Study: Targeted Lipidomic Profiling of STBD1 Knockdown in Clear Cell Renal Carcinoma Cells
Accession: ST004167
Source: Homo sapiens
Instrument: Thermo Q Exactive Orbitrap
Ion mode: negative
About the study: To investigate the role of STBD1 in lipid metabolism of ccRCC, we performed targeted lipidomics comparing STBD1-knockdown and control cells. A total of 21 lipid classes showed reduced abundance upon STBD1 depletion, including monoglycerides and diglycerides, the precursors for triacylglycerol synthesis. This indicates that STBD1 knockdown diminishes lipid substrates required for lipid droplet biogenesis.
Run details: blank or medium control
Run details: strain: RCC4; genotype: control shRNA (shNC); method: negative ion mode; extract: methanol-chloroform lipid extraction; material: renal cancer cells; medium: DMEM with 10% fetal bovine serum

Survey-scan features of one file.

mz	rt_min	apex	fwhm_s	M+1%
283.1704	8.21	5.4e4	23	-
976.5711	8.21	5.2e4	10	-
808.4887	8.21	4.7e4	10	-
255.2328	8.21	3.8e4	44	-
799.6280	8.23	1.1e5	10	-
908.5839	8.23	1.1e5	11	-
1588.2621	8.23	8.6e4	6	-
834.6045	8.23	6.8e4	6	-
1116.5593	8.23	5.9e4	10	-
243.1599	8.23	5.7e4	47	-
341.2334	8.23	5.3e4	50	-
201.0764	8.23	4.7e4	16	-
230.9555	8.23	4.1e4	23	-
690.5072	8.23	4.0e4	11	-
621.3058	8.26	1.0e5	8	59
1309.8455	8.26	7.5e4	8	-
473.3062	8.26	5.7e4	41	-
899.5654	8.26	5.5e4	8	-
221.0243	8.26	5.4e4	16	-
787.5506	8.26	4.8e4	10	-
773.5807	8.28	1.1e5	8	-
659.5133	8.28	1.1e5	6	-
210.9493	8.28	5.0e4	34	-
974.4895	8.34	4.1e4	11	-
225.8970	8.34	2.9e4	8	-
1048.4951	8.36	9.1e4	13	50
834.4990	8.36	9.0e4	16	-
902.4909	8.36	7.5e4	15	-
850.4841	8.36	7.3e4	15	56
219.8450	8.36	7.0e4	33	-
830.4960	8.36	5.8e4	6	-
783.4995	8.36	5.5e4	8	-
836.5021	8.36	4.3e4	8	-
1042.4770	8.36	4.3e4	10	-
970.4793	8.39	6.4e4	10	-
783.5861	8.39	5.5e4	8	-
828.5051	8.39	4.1e4	8	-
295.2278	8.39	3.0e4	8	-
836.5797	8.42	6.8e4	13	-
1116.4828	8.42	5.2e4	8	-
325.8622	8.42	2.4e4	10	-
924.4584	8.45	9.7e4	11	75
716.5231	8.45	7.2e4	15	56
883.4940	8.45	6.8e4	13	-
793.5354	8.45	5.5e4	20	-
339.2329	8.45	4.5e4	50	-
924.4995	8.45	4.2e4	13	-
877.5028	8.45	3.4e4	18	-
873.5511	8.48	6.1e4	8	-
238.8914	8.48	5.4e4	16	-
988.5500	8.48	5.1e4	11	-
854.5206	8.48	4.0e4	11	-
996.4929	8.48	3.4e4	20	-
846.4835	8.48	3.3e4	8	-
311.2229	8.48	3.1e4	24	-
907.5066	8.48	2.7e4	13	-
648.4825	8.50	9.5e4	7	-
520.9103	8.50	7.6e4	21	-
844.4890	8.50	5.3e4	10	-
514.8932	8.50	5.3e4	26	-
616.4131	8.50	5.2e4	7	-
211.1336	8.50	3.7e4	29	-
315.2541	8.50	3.5e4	23	-
213.0148	8.50	3.3e4	16	-
203.0596	8.50	3.1e4	29	-
202.9391	8.50	3.1e4	18	-
213.0765	8.50	2.8e4	24	-
814.5001	8.53	7.0e4	6	-
742.5436	8.53	4.7e4	18	-
238.9315	8.53	3.8e4	29	-
261.1344	8.53	3.8e4	33	-
442.8943	8.53	3.7e4	26	-
233.1029	8.53	3.5e4	16	-
805.5262	8.53	3.4e4	10	-
225.1129	8.53	3.0e4	18	-
739.5529	8.56	1.1e5	6	-
256.9550	8.56	1.1e5	65	-
1021.5307	8.56	8.0e4	6	-
807.5404	8.56	8.0e4	10	51
875.5274	8.56	5.5e4	7	-
326.2210	8.56	4.5e4	16	-
928.5057	8.56	3.8e4	26	-
824.5437	8.56	3.7e4	5	-
381.2799	8.56	3.7e4	33	-
834.5655	8.58	8.4e4	10	-
1074.5102	8.58	6.3e4	20	-
764.5495	8.58	5.5e4	7	-
1268.5248	8.58	5.1e4	10	-
943.5131	8.58	4.4e4	7	-
1064.4814	8.58	3.0e4	13	-
204.9398	8.58	2.9e4	29	-
792.5322	8.61	9.3e4	13	-
808.5108	8.61	8.2e4	23	28
756.4794	8.61	7.3e4	10	-
860.5176	8.61	5.4e4	20	-
794.5339	8.61	3.7e4	28	-
947.5239	8.61	3.1e4	8	-
231.8710	8.61	2.9e4	13	-
493.2417	8.61	2.8e4	28	-
299.2592	8.61	2.6e4	13	-
